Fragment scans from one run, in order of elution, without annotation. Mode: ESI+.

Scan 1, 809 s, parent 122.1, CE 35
# mz  INTENSITY
81.4  129
102.0  904
104.0  999

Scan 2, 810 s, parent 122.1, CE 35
# mz  INTENSITY
81.5  102
94.1  44
102.0  832
104.1  999

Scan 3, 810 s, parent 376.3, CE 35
# mz  INTENSITY
263.1  42
277.1  49
319.1  999
320.1  204
357.2  47
358.2  228
359.3  105

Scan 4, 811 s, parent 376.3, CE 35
# mz  INTENSITY
263.1  46
319.2  999
320.1  203
358.3  126
359.2  58

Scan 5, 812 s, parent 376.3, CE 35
# mz  INTENSITY
263.0  47
319.1  999
320.1  199
358.4  94
359.2  45

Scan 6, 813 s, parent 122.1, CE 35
# mz  INTENSITY
81.4  133
93.1  47
101.9  969
104.0  999

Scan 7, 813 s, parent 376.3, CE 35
# mz  INTENSITY
263.1  49
319.1  999
320.1  242
358.3  80
359.3  43

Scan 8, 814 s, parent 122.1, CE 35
# mz  INTENSITY
81.5  54
93.1  41
102.1  500
104.0  999

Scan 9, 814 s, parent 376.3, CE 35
# mz  INTENSITY
263.1  49
319.1  999
320.1  215
358.3  66

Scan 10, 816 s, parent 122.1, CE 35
# mz  INTENSITY
81.5  101
101.9  999
104.0  917

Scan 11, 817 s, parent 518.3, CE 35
# mz  INTENSITY
371.2  122
431.2  337
487.3  999
500.3  48

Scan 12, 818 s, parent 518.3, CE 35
# mz  INTENSITY
371.2  105
431.2  331
487.3  999
500.3  43
